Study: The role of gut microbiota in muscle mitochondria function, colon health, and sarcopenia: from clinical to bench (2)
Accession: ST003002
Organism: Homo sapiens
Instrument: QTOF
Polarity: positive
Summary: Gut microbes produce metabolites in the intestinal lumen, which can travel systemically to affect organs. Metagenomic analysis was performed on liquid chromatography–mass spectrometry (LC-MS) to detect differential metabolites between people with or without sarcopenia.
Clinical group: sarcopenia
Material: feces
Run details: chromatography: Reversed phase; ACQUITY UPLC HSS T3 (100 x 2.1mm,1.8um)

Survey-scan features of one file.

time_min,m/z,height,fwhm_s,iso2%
3.14,239.090,2.8e2,3,-
3.15,100.076,1.1e3,3,-
3.15,403.129,6.9e2,2,-
3.15,223.095,6.5e2,26,-
3.15,188.127,5.0e2,2,-
3.15,308.131,3.6e2,5,-
3.16,237.120,6.3e2,3,-
3.16,356.185,3.9e2,3,-
3.17,183.093,1.9e3,12,-
3.17,377.145,1.5e3,3,-
3.17,244.097,1.3e3,3,-
3.17,399.127,6.1e2,2,-
3.17,433.204,5.7e2,3,-
3.17,428.248,4.7e2,2,-
3.17,126.022,3.1e2,5,-
3.17,158.096,1.4e3,3,-
3.17,341.153,4.5e2,5,-
3.17,69.994,3.3e2,6,-
3.17,307.116,3.2e2,8,-
3.17,272.937,3.0e2,7,-
3.17,111.044,2.8e2,7,-
3.18,493.204,1.5e3,3,-
3.18,207.101,1.0e3,22,-
3.18,324.191,4.7e2,5,-
3.18,342.169,4.6e2,3,-
3.19,266.175,1.1e3,3,-
3.19,245.186,1.1e3,4,-
3.19,432.201,8.8e2,4,-
3.19,267.169,7.4e2,4,-
3.19,521.255,5.4e2,2,-
3.19,307.238,4.6e2,3,-
3.19,107.049,3.9e2,25,-
3.20,516.301,8.6e2,3,-
3.20,227.175,7.2e2,3,-
3.20,165.091,6.7e2,22,-
3.20,215.126,5.6e2,17,-
3.20,311.146,5.0e2,26,-
3.20,199.094,3.5e2,5,-
3.21,448.196,1.6e3,4,-
3.21,167.106,1.2e3,22,-
3.21,302.154,4.3e2,2,-
3.21,149.096,3.7e2,10,-
3.21,324.227,3.2e2,2,-
3.21,307.115,3.2e2,8,-
3.22,269.137,5.7e2,6,-
3.22,287.233,3.5e2,3,-
3.22,243.114,6.3e2,3,-
3.22,85.065,4.1e2,5,-
3.22,295.155,3.1e2,5,-
3.22,339.190,2.9e2,3,-
3.23,446.259,1.3e3,3,-
3.23,451.214,1.0e3,3,-
3.23,241.098,8.2e2,5,-
3.23,302.207,2.9e2,2,-
3.24,223.142,6.0e2,4,-
3.24,349.186,4.6e2,3,-
3.24,297.131,3.0e2,5,-
3.24,319.172,3.0e2,4,-
3.25,237.157,8.3e2,3,-
3.25,256.165,4.6e2,3,-
3.25,344.252,3.9e2,4,-
3.25,313.162,2.7e2,4,-
3.25,193.122,2.6e2,6,-
3.26,249.111,5.9e2,19,-
3.26,253.143,5.6e2,13,-
3.26,113.060,5.5e2,10,-
3.26,309.133,5.3e2,7,-
3.26,251.127,4.5e2,22,-
3.26,159.992,4.4e2,76,-
3.27,209.117,1.1e3,22,-
3.27,227.127,9.5e2,22,-
3.27,316.222,5.0e2,5,-
3.27,281.136,4.9e2,7,-
3.27,359.229,4.4e2,3,-
3.27,335.144,4.0e2,3,-
3.27,279.123,3.6e2,2,-
3.27,71.049,3.3e2,4,-
3.27,346.233,3.1e2,5,-
3.27,338.967,2.9e2,6,-
3.27,225.111,1.3e3,7,-
3.27,211.133,7.7e2,23,-
3.27,297.191,6.3e2,3,-
3.27,239.128,4.4e2,8,-
3.27,107.086,4.1e2,9,-
3.27,283.153,3.1e2,8,-
3.28,446.217,1.1e3,2,-
3.28,238.144,1.0e3,3,-
3.28,245.095,8.6e2,2,-
3.28,81.070,7.1e2,29,-
3.28,373.244,4.7e2,4,-
3.28,335.232,3.3e2,2,-
3.28,136.922,3.3e2,17,-
3.28,239.090,3.1e2,2,-
3.29,282.190,8.1e2,2,-
3.29,332.217,5.1e2,3,-
3.29,345.031,3.8e2,2,-
3.31,379.174,3.1e2,2,-
3.32,472.275,1.3e3,3,-
3.32,302.207,4.2e2,3,-
3.32,273.136,3.9e2,2,-
3.33,477.230,1.5e3,3,-
3.33,560.326,1.2e3,2,-
3.33,565.281,1.1e3,3,-
3.34,499.274,1.6e3,3,-
3.34,209.080,9.1e2,3,-
3.36,170.117,1.9e3,3,-
3.36,188.128,1.9e3,3,-
3.36,156.102,1.2e3,3,-
3.36,210.110,9.2e2,3,-
3.36,359.228,4.1e2,2,-
3.36,430.186,4.1e2,4,-
3.37,279.170,1.0e3,4,-
3.37,265.154,9.0e2,4,-
3.37,138.092,6.4e2,3,-
3.37,442.269,3.8e2,3,-
3.38,490.285,1.0e3,2,-
3.38,495.240,7.7e2,2,-
3.38,332.218,4.0e2,3,-
3.38,347.124,3.9e2,2,-
3.40,232.003,3.0e2,4,-
3.41,316.223,5.4e2,3,-
3.41,302.207,3.6e2,3,-
3.41,321.218,3.3e2,3,-
3.41,213.043,5.4e2,2,-
3.41,374.227,4.7e2,11,-
3.42,183.093,1.3e3,5,-
3.42,223.094,4.9e2,34,-
3.42,115.075,4.6e2,2,-
3.42,306.181,3.6e2,4,-
3.42,127.075,3.6e2,2,-
3.42,95.085,3.5e2,4,-
3.43,253.143,3.2e2,3,-
3.43,311.145,3.0e2,3,-
3.44,493.281,5.6e2,4,-
3.44,338.207,4.3e2,3,-
3.45,604.352,1.8e3,3,-
3.45,609.307,1.5e3,2,-
3.45,577.232,1.3e3,3,-
3.46,423.201,5.7e2,2,-
3.46,293.100,4.9e2,2,-
3.46,177.948,3.8e2,9,-
3.46,184.096,3.3e2,2,-
3.46,543.300,1.4e3,3,-
3.46,418.245,6.5e2,2,-
3.46,262.981,3.9e2,11,-
3.46,69.994,3.2e2,7,-
3.47,521.256,1.8e3,3,-
3.47,338.967,4.1e2,7,-
3.48,227.154,3.3e2,3,-
3.49,157.974,3.1e2,7,-
3.50,495.296,4.2e2,5,-
3.50,323.149,3.8e2,7,-
3.50,91.055,2.9e2,5,-
3.51,245.186,8.2e2,6,-
3.51,534.310,7.2e2,2,-
3.51,444.201,6.8e2,4,-
3.52,227.127,1.2e3,5,-
3.52,230.012,1.1e3,3,-
3.52,121.101,1.1e3,3,-
3.52,191.107,8.8e2,3,-
3.52,174.055,6.8e2,2,-
3.52,489.233,6.4e2,4,-
3.52,539.266,5.7e2,2,-
3.52,128.050,5.4e2,2,-
3.52,754.439,4.3e2,4,-
3.53,192.066,1.6e3,3,-
3.53,214.048,1.5e3,3,-
3.53,209.117,1.3e3,5,-
3.53,225.111,1.1e3,14,-
3.53,163.112,3.6e2,2,-
3.53,311.146,3.4e2,4,-
3.54,181.123,7.9e2,7,-
3.54,404.181,6.4e2,6,-
3.54,344.254,5.7e2,16,-
3.54,249.110,4.8e2,12,-
3.54,283.153,4.3e2,30,-
3.54,283.114,4.1e2,17,-
3.54,345.254,3.1e2,3,-
3.54,100.077,2.9e2,4,-
3.55,328.248,1.6e3,3,-
3.55,167.106,8.6e2,13,-
3.55,281.136,8.4e2,25,-
3.55,239.127,8.1e2,30,-
3.55,251.126,6.6e2,6,-
3.55,193.122,6.1e2,5,-
3.55,239.089,5.7e2,3,-
3.55,253.105,4.7e2,11,-
3.55,287.114,3.7e2,2,-
3.55,95.085,3.7e2,28,-
3.55,361.204,3.5e2,10,-
3.55,151.076,3.3e2,3,-
3.56,653.333,1.3e3,3,-
3.56,279.120,7.7e2,26,-
3.56,345.142,6.2e2,2,-
3.56,165.090,5.8e2,28,-
3.56,113.060,5.1e2,27,-
3.56,79.055,4.1e2,7,-
3.56,181.086,3.2e2,4,-
3.56,213.113,2.7e2,3,-
3.56,333.167,1.4e3,3,-
3.56,323.159,1.4e3,2,-
3.56,319.165,5.6e2,4,-
3.56,253.143,4.8e2,15,-
3.56,269.136,4.7e2,28,-
3.56,153.092,3.3e2,8,-
3.57,199.027,3.7e2,2,-
3.57,107.049,3.1e2,5,-
3.58,587.325,1.0e3,3,-
3.58,231.206,4.8e2,3,-
3.58,125.025,2.6e2,3,-
3.59,269.175,1.2e3,3,-
3.59,402.155,4.7e2,3,-
3.59,803.421,4.4e2,4,-
3.60,462.272,8.2e2,2,-
3.60,497.246,6.4e2,4,-
3.60,467.227,6.0e2,2,-
3.60,109.065,4.6e2,12,-
3.60,461.227,3.5e2,2,-
3.61,87.044,6.2e2,30,-
3.61,157.974,2.6e2,3,-
3.61,453.343,1.8e3,3,-
3.61,475.324,1.3e3,3,-
3.61,798.466,6.1e2,5,-
3.62,547.331,1.3e3,2,-
3.62,293.142,2.6e2,2,-
3.63,347.233,4.5e2,2,-
3.63,177.947,3.4e2,14,-
3.64,241.105,6.6e2,9,-
3.64,578.337,5.1e2,2,-
3.64,583.292,3.8e2,2,-
3.64,271.153,3.8e2,4,-
3.65,225.148,4.8e2,28,-
3.65,265.142,3.4e2,20,-
3.66,325.175,1.3e3,3,-
3.66,697.360,1.2e3,2,-
3.66,347.158,1.1e3,3,-
3.66,462.211,9.9e2,3,-
3.66,401.171,8.0e2,3,-
3.66,99.044,5.5e2,24,-
3.66,209.080,3.9e2,2,-
3.66,79.055,3.3e2,3,-
3.66,155.107,3.1e2,3,-
3.66,53.020,2.7e2,4,-
3.66,138.092,1.4e3,4,-
3.66,182.081,8.5e2,4,-
3.66,210.110,8.0e2,4,-
3.66,164.070,6.6e2,4,-
3.66,110.097,5.9e2,4,-
3.66,460.232,4.4e2,3,-
3.66,127.076,4.1e2,8,-
3.66,848.452,3.5e2,3,-
3.66,435.219,2.7e2,3,-
3.67,432.202,1.5e3,3,-
3.67,842.492,1.4e3,4,-
3.67,345.142,9.9e2,3,-
3.67,323.159,9.6e2,3,-
3.67,430.264,6.6e2,5,-
3.68,308.112,1.7e3,3,-
3.68,325.139,6.9e2,2,-
3.68,130.065,4.4e2,2,-
3.68,346.069,3.0e2,2,-
3.69,338.162,8.7e2,3,-
3.69,211.133,7.9e2,6,-
3.69,327.172,6.1e2,2,-
3.69,432.742,5.7e2,4,-
3.69,631.352,4.8e2,2,-
3.69,176.070,4.5e2,2,-
3.70,847.448,8.8e2,5,-
3.70,221.116,5.7e2,33,-
3.70,243.122,3.9e2,2,-
3.71,265.104,1.8e3,3,-
3.71,404.181,7.5e2,5,-
3.71,179.107,6.7e2,8,-
3.71,207.100,6.0e2,28,-
3.71,309.131,3.5e2,15,-
3.71,506.298,6.7e2,2,-
3.71,441.212,4.9e2,3,-
3.71,126.092,4.4e2,2,-
3.71,337.163,2.8e2,4,-
3.73,174.112,1.7e3,3,-
3.73,318.166,9.0e2,3,-
3.73,591.358,7.3e2,2,-
3.74,100.076,3.4e2,6,-
3.75,736.429,1.8e3,3,-
3.75,741.386,8.5e2,2,-
3.75,446.242,6.3e2,4,-
3.75,237.110,5.7e2,24,-
3.75,357.119,4.2e2,2,-
3.75,131.950,3.2e2,4,-
3.76,454.755,1.9e3,4,-
3.76,503.249,8.3e2,3,-
3.76,223.132,7.4e2,29,-
3.76,443.765,7.3e2,4,-
3.76,183.101,6.1e2,30,-
3.76,323.184,4.1e2,8,-
3.76,262.981,4.1e2,26,-
3.76,123.081,2.9e2,7,-
3.76,297.131,2.9e2,4,-
3.76,452.278,1.6e3,4,-
3.76,891.474,1.5e3,4,-
3.76,457.233,7.3e2,5,-
3.76,263.126,5.0e2,26,-
3.76,465.218,3.5e2,2,-
3.76,309.131,3.3e2,3,-
3.77,94.041,4.2e2,229,-
3.77,323.146,2.8e2,5,-
3.78,357.698,1.9e3,3,-
3.78,360.176,1.9e3,3,-
3.78,349.185,1.4e3,3,-
3.78,355.220,1.2e3,3,-
3.78,346.707,7.1e2,2,-
3.78,357.169,4.2e2,2,-
3.78,368.162,4.2e2,2,-
3.79,251.175,1.3e3,4,-
3.79,226.144,1.1e3,4,-
3.79,266.136,6.3e2,3,-
3.79,339.189,6.1e2,2,-
3.79,474.213,6.0e2,4,-
3.79,155.107,3.7e2,10,-
3.79,337.165,3.5e2,2,-
3.79,70.981,2.8e2,4,-
3.80,249.110,7.2e2,4,-
3.80,194.117,6.3e2,5,-
3.80,361.174,6.3e2,4,-
3.80,197.117,4.8e2,26,-
3.80,975.572,3.1e2,2,-
3.81,279.167,6.0e2,8,-
3.81,487.233,5.0e2,4,-
3.81,485.256,3.7e2,3,-
3.81,69.994,3.3e2,3,-
3.81,465.777,9.7e2,4,-
3.81,468.256,8.1e2,4,-
3.81,479.748,7.3e2,4,-
3.81,550.324,6.6e2,2,-
3.81,265.190,4.4e2,2,-
3.82,337.701,2.0e3,2,-
3.82,340.178,1.9e3,3,-
3.82,653.334,1.7e3,3,-
3.82,329.187,1.5e3,3,-
3.82,180.978,1.4e3,136,-
3.82,780.456,1.1e3,3,-
3.82,337.168,7.0e2,3,-
3.82,335.223,7.0e2,3,-
3.82,326.709,5.8e2,2,-
3.82,785.412,5.2e2,2,-
3.82,348.164,4.8e2,2,-
3.82,951.473,2.9e2,2,-
3.83,79.055,2.7e2,8,-
3.84,479.246,1.4e3,5,-
3.84,484.756,5.9e2,4,-
3.85,215.212,9.2e2,3,-
3.85,372.274,3.2e2,2,-
3.85,321.169,3.0e2,10,-
3.86,221.154,5.9e2,3,-
3.86,267.159,4.7e2,4,-
3.86,382.188,1.9e3,3,-
3.86,325.162,1.2e3,2,-
3.86,371.198,1.2e3,3,-
3.86,119.085,1.0e3,3,-
3.86,159.117,1.0e3,3,-
3.86,203.143,9.5e2,3,-
3.86,249.149,6.9e2,3,-
3.86,115.075,6.8e2,2,-
3.86,385.219,6.5e2,4,-
3.86,390.175,5.0e2,2,-
3.86,89.060,4.8e2,19,-
3.86,379.180,4.3e2,3,-
3.86,311.146,2.7e2,4,-
3.87,368.721,1.0e3,3,-
3.87,291.125,6.0e2,2,-
3.87,109.101,3.4e2,9,-
3.87,363.177,2.8e2,7,-
3.87,383.199,2.7e2,3,-
3.88,490.269,1.2e3,4,-
3.88,269.141,8.0e2,2,-
3.88,241.144,5.6e2,32,-
3.88,995.498,5.2e2,3,-
3.88,479.277,5.1e2,4,-
3.88,293.136,3.9e2,13,-
3.88,588.407,3.6e2,2,-
3.88,337.163,3.6e2,9,-
3.88,315.239,3.3e2,2,-
3.89,487.790,1.5e3,4,-
3.89,506.768,1.2e3,4,-
3.89,249.090,1.0e3,4,-
3.89,251.088,4.3e2,2,-
3.89,498.253,4.1e2,3,-
3.89,297.168,3.2e2,20,-
3.90,509.246,9.5e2,3,-
3.90,460.232,9.3e2,3,-
3.90,259.202,8.3e2,2,-
3.90,295.152,5.2e2,25,-
3.90,211.133,4.3e2,6,-
3.90,281.176,4.1e2,18,-
3.90,307.165,3.5e2,2,-
3.90,273.063,3.1e2,2,-
3.90,125.025,2.8e2,6,-
3.90,509.748,2.8e2,2,-
3.91,362.191,1.6e3,3,-
3.91,351.200,1.4e3,2,-
